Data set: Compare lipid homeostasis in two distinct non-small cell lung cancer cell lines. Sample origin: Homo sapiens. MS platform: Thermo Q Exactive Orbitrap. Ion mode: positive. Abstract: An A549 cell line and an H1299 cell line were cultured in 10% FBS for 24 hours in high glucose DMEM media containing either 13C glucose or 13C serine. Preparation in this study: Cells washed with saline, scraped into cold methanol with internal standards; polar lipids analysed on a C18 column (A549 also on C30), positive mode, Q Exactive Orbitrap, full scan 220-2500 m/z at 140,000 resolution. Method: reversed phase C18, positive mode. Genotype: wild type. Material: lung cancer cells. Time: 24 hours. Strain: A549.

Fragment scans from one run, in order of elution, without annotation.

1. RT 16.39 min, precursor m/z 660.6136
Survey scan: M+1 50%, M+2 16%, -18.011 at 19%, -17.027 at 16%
strong (>30%): 391.3035 171.0134
medium (5-30%): 643.5844 292.2988 264.2690 155.0190 153.0033
weak (<5%): 429.1388 407.3026 389.2872

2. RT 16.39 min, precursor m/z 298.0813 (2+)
strong (>30%): 300.0615
medium (5-30%): 284.0302 282.0504

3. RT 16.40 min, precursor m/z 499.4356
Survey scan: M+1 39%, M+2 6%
strong (>30%): 171.0137
medium (5-30%): 475.3983 391.3036 239.1122 155.0190 153.0030
weak (<5%): 223.1177

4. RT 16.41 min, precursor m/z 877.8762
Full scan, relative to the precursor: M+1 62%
strong (>30%): 766.5709 631.1443 594.5731 592.5744 578.5911 473.7532 337.9544 271.9650 156.9200 100.9571 81.0693 75.0985

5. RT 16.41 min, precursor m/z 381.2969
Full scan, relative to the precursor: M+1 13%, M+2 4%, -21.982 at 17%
strong (>30%): 381.2949
medium (5-30%): 229.0001 214.9856 79.0084

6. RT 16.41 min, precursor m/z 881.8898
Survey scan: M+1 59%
strong (>30%): 596.5746 594.5768 556.9114 539.4951 513.8848 427.2818 400.8062 359.9474 297.8177 184.0723 95.0848 91.9906 76.9308

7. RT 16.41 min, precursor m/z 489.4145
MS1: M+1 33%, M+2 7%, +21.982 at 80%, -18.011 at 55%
strong (>30%): 323.6416 279.4514 174.7360 174.5731 159.9096 65.4472 55.8378 53.8544 53.2505 52.4440

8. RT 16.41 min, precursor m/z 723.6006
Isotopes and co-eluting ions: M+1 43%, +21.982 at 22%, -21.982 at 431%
strong (>30%): 723.6000
medium (5-30%): 370.3483 273.1610 271.8140 151.9948 98.9163 54.0625 54.0122 53.9822

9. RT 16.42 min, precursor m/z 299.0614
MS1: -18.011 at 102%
strong (>30%): 299.0623 285.0268 283.0486
medium (5-30%): 268.9963 267.0179 159.1278 144.1878 131.0743 91.0568 80.9477 73.0465 57.0698

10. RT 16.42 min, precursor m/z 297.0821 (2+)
strong (>30%): 299.0609
medium (5-30%): 283.0299 281.0500

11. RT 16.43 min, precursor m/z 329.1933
strong (>30%): 98.9839
medium (5-30%): 329.1943 255.1200 197.0780 183.0618 181.0835 164.9204 123.0415 110.0403 95.0467 80.0232 71.0752

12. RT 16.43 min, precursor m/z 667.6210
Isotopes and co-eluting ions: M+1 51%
strong (>30%): 171.0136
medium (5-30%): 391.3052 389.2924 386.3413 265.2718 155.0187 153.0035
weak (<5%): 264.2666 235.8549 105.0697 100.1122

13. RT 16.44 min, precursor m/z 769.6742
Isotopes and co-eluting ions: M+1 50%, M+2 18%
strong (>30%): 247.0108 229.0008 214.9849 213.0055
medium (5-30%): 697.5380 198.9904 184.0724 183.1413 175.0038 91.9988 73.0588

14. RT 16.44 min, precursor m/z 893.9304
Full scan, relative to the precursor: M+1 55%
strong (>30%): 524.5516 483.5446 404.4672 202.8588 188.0854 176.9782 100.1024 97.9520 91.9909 91.0450 82.9399 67.0310 64.9418

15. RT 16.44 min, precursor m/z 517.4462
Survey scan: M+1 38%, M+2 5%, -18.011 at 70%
strong (>30%): 389.8549 267.2024 214.8389 198.8623

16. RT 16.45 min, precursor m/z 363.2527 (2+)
strong (>30%): 149.0231 57.0700

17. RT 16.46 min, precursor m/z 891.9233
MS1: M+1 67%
strong (>30%): 604.6022 484.6631 301.0763 297.8903 290.2637 288.0103 278.2677 263.7598 205.2624 184.0734 168.7938 139.1167 106.8878 102.1097

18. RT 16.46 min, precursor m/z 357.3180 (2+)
strong (>30%): 95.0157
medium (5-30%): 105.0365 79.0209 77.0051 61.0104
weak (<5%): 93.0363

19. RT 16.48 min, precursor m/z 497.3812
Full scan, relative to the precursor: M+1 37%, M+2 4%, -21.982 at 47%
strong (>30%): 497.3765 446.7415 377.2539
medium (5-30%): 150.9181 59.9479 55.0080 53.9378

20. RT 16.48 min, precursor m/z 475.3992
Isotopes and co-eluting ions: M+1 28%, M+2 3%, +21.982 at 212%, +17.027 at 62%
strong (>30%): 171.0139 91.9921
medium (5-30%): 340.2581 228.9825 144.1155 135.0205 109.1248 83.0989 69.8939 65.0175 64.9776

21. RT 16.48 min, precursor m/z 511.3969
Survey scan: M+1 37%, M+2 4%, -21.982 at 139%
strong (>30%): 483.3294 356.1041 327.2885 248.8373 235.1530

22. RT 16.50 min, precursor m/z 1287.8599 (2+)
strong (>30%): 360.0281 359.0277 355.0695 299.0605 286.0086 285.0095
medium (5-30%): 2161.5471 1847.8696 778.7637 430.0950 429.0865 361.0254 357.0708 356.0710 344.9749 301.0609 300.0633 287.0091 268.9760 239.0936 225.0422 223.0641

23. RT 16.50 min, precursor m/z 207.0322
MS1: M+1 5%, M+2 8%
strong (>30%): 207.0313 196.2267 129.0418 114.1160 107.0853 64.9774 60.0556
medium (5-30%): 51.9728 50.0165

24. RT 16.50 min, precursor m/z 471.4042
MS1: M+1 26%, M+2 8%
strong (>30%): 237.1331 185.0293 169.0344 167.0192 153.0394
medium (5-30%): 430.8745 405.3195 309.6758 253.1275 219.1230 171.0132 151.0237 143.8333 135.0295

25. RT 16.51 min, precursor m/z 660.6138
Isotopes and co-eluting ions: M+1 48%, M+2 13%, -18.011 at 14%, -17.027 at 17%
strong (>30%): 391.3051 171.0136
medium (5-30%): 643.5869 264.2677 155.0190 153.0031
weak (<5%): 282.2784

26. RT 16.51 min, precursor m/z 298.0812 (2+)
strong (>30%): 300.0616
medium (5-30%): 284.0301 282.0510

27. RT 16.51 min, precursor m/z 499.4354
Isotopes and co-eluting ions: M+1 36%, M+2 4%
strong (>30%): 171.0136
medium (5-30%): 475.3970 391.3083 239.1125 223.1172 155.0186 153.0031
weak (<5%): 137.0082

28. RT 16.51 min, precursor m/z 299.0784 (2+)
strong (>30%): 301.0585
medium (5-30%): 285.0274 283.0476
weak (<5%): 268.9963

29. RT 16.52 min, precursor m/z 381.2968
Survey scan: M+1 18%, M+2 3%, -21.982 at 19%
strong (>30%): 381.2962
medium (5-30%): 229.0000 207.2044 140.1372 92.0000 77.0542 62.9818

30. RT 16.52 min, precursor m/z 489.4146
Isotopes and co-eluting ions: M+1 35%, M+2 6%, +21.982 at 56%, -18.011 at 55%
strong (>30%): 273.6379 193.6747 179.2890 165.6272 124.2014 123.9711 57.2637 56.3778 55.6704 53.8484

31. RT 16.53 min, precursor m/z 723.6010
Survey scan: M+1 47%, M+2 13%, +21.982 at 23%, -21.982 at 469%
strong (>30%): 723.5999
medium (5-30%): 620.1437 527.8488 514.5417 406.4285 268.0416 210.9929 95.0855

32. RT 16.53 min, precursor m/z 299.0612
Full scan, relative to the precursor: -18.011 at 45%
strong (>30%): 285.0268 283.0480
medium (5-30%): 299.0607 281.0558 272.0850 268.9951 267.0159 241.1075 227.0411 174.0891 135.0023 91.0574 73.0467 57.0699

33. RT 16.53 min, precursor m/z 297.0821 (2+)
strong (>30%): 299.0608
medium (5-30%): 283.0296 281.0501

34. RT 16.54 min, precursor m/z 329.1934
strong (>30%): 98.9839
medium (5-30%): 261.2122 255.1196 225.2493 197.0781 181.0831 174.9904 159.0103 129.0177 123.0410 120.0304 105.1148

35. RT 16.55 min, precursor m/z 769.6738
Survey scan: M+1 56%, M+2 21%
strong (>30%): 229.0013 214.9851
medium (5-30%): 769.6791 296.3509 259.9207 213.0063 198.9914 197.0112 108.1343 91.9982

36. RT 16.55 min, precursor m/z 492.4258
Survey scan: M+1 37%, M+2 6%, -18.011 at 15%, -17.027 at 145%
strong (>30%): 475.3979 171.0135
medium (5-30%): 391.3067 346.3895 248.8162 239.1121 223.1174 155.0184 153.0026 94.8839
weak (<5%): 54.9869

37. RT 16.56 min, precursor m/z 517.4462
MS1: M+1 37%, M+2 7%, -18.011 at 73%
strong (>30%): 322.3712 272.1031 244.7819 199.9178 159.9107 121.0303 91.9976

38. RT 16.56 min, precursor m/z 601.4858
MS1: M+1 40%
strong (>30%): 601.4836 229.0003 214.9858 197.0118
medium (5-30%): 524.5964 356.2778 356.1120 326.2038 281.1055 266.2614 247.0097 232.9963 213.0071

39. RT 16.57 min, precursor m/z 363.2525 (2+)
strong (>30%): 149.0230 57.0700

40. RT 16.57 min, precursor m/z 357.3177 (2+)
strong (>30%): 95.0157
medium (5-30%): 117.0729 105.0363 79.0209 77.0054 61.0104
weak (<5%): 209.0778 123.0415 93.0368

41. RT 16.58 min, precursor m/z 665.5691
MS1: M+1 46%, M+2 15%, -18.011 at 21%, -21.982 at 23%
strong (>30%): 665.5697 647.6466 383.3990 381.3834 366.3716 364.3566 100.1118
medium (5-30%): 617.7679 384.3259 298.7889 224.2478 88.1158

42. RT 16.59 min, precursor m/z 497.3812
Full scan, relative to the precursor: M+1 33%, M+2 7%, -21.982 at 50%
strong (>30%): 497.3802 470.2324 215.3094 203.1710 101.1824 82.7894 56.1478 55.1444 54.3757

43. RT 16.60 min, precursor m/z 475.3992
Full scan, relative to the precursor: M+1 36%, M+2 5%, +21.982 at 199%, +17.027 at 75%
strong (>30%): 228.9827 171.0137 155.0181 153.0036
medium (5-30%): 347.0236 64.9773

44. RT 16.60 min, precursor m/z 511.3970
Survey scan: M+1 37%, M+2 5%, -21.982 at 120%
strong (>30%): 272.7277 271.9782 205.3073 177.7065 169.6015 118.7702 85.4531 73.9665 55.3921

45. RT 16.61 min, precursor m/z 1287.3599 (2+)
strong (>30%): 360.0286 359.0277 355.0685 299.0609 285.0089
medium (5-30%): 1937.9099 867.6613 429.0894 361.0255 357.0675 356.0684 342.9984 301.0580 300.0615 287.0070 286.0094 283.0292 281.0508 268.9782 239.0941 225.0426 223.0632

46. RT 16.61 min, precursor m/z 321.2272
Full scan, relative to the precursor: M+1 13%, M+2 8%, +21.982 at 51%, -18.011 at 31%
strong (>30%): 272.7491 215.0444 144.1712 104.9917 99.0630 98.9841 80.9476

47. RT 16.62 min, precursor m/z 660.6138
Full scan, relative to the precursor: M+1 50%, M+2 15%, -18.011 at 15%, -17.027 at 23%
strong (>30%): 391.3047 171.0137
medium (5-30%): 643.5855 407.3012 155.0190 153.0028

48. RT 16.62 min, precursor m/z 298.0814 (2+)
strong (>30%): 300.0615
medium (5-30%): 284.0302 282.0511

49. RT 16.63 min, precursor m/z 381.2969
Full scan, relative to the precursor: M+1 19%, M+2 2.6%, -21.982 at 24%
strong (>30%): 381.2967
medium (5-30%): 284.2536 174.7887 137.1401 94.0542 51.0612

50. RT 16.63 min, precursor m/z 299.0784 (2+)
strong (>30%): 301.0586
medium (5-30%): 285.0272 283.0485

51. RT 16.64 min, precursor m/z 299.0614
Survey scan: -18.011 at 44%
strong (>30%): 299.0624 285.0271 283.0489
medium (5-30%): 268.9966 267.0160 243.7685 135.0031 91.0569 90.0156 62.9817

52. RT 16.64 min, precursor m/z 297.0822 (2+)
strong (>30%): 299.0609
medium (5-30%): 283.0298 281.0502

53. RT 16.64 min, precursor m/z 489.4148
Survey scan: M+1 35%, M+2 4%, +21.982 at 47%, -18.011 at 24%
strong (>30%): 133.9576 121.1248 91.9978 87.0891 85.9477 76.9272

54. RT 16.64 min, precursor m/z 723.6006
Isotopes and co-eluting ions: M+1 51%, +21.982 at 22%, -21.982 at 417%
strong (>30%): 723.5998
medium (5-30%): 634.7145 223.9179 215.7527 110.9281 75.9933

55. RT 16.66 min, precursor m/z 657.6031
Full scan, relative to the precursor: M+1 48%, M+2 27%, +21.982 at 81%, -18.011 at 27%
strong (>30%): 384.3262 358.3095 105.0697
medium (5-30%): 459.6533 451.2185 356.0156 352.3954 60.9522

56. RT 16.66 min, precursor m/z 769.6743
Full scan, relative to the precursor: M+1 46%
strong (>30%): 229.0007 214.9856
medium (5-30%): 300.7790 232.9970 213.0067 198.9915 197.0116

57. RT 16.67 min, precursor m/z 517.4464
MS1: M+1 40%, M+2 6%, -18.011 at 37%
strong (>30%): 443.7325 356.2833 171.0140 120.9066 91.9983 62.9922 55.9051

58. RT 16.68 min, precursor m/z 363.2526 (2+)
strong (>30%): 149.0229 57.0700
weak (<5%): 99.1168

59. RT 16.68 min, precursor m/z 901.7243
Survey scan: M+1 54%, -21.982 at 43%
strong (>30%): 184.0720
medium (5-30%): 356.1111 92.8771 91.9925

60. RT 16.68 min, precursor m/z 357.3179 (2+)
strong (>30%): 95.0157
medium (5-30%): 131.0881 117.0728 105.0366 79.0207 77.0052 61.0104
weak (<5%): 355.0365 113.0261 93.0368 75.0260
